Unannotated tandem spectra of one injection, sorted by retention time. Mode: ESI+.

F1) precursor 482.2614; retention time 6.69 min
421.2101 (100), 167.9809 (54), 482.2630 (30), 422.2112 (27), 198.9741 (11), 124.9395 (11), 299.2577 (11), 311.2583 (9), 185.9900 (7), 155.0118 (6), 393.1797 (5)

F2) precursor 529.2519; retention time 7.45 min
341.3052 (100), 437.2024 (72), 198.9747 (63), 342.3108 (36), 529.2520 (27), 155.0104 (24), 438.2111 (21), 173.0204 (19), 354.2993 (16), 473.3014 (15), 98.9839 (12), 216.9844 (8), 104.1068 (7), 267.2706 (6), 421.2637 (6), 260.0532 (5), 308.2995 (5), 355.3079 (5)

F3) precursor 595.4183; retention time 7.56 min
309.2028 (100), 310.2059 (17), 198.9759 (11), 515.3152 (9), 513.3030 (7), 529.2411 (4)

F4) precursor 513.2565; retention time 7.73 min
198.9746 (100), 421.2098 (96), 513.2546 (33), 422.2110 (18), 216.9841 (6), 184.0772 (5), 124.9357 (4), 199.9786 (4), 104.1087 (4)

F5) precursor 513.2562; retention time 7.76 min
421.2083 (100), 198.9746 (99), 513.2552 (37), 422.2127 (20), 124.9384 (7), 104.1096 (6), 423.2181 (5), 184.0743 (5)

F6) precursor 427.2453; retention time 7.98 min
427.2440 (100), 315.1187 (49), 167.1045 (43), 189.0149 (24), 301.1387 (17), 316.1238 (6), 158.9652 (5), 190.0192 (5), 302.1427 (5), 171.0075 (4)

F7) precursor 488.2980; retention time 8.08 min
488.2983 (100), 349.2122 (11), 350.2128 (7), 432.2390 (5), 287.1966 (5)

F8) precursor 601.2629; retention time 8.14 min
601.2628 (100), 142.9399 (16), 521.3056 (14), 481.3171 (4), 482.3199 (3), 349.2135 (2)

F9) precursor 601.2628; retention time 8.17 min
601.2643 (100), 142.9378 (19), 521.3089 (13), 200.9527 (7), 359.2566 (5), 481.3109 (5), 522.3035 (5), 349.2101 (4), 482.3183 (3), 221.1520 (3)

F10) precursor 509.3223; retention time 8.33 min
463.3163 (100), 464.3209 (34), 339.2921 (18), 340.2926 (4)

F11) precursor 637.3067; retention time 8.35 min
581.2415 (100), 337.0238 (46), 525.1807 (41), 393.0863 (36), 582.2456 (35), 637.3036 (28), 526.1823 (13), 147.1172 (12), 394.0895 (9), 469.1206 (8), 338.0293 (7), 583.2424 (6), 527.1905 (5)

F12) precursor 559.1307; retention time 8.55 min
559.1306 (100), 465.2332 (7), 301.0591 (4), 357.0652 (4), 184.8869 (3), 359.3836 (3), 135.0035 (3), 287.0029 (3), 198.9771 (3), 557.2761 (3), 225.0686 (2)

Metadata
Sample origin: Kyphosus sandwicensis
MS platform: maXis
Preparation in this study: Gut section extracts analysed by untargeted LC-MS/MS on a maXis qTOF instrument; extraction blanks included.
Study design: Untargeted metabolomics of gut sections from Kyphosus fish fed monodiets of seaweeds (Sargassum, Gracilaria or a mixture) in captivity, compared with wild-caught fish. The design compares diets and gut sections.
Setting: farmed
Treatment: mixed Sargassum and Gracilaria diet
Material: hindgut
Study: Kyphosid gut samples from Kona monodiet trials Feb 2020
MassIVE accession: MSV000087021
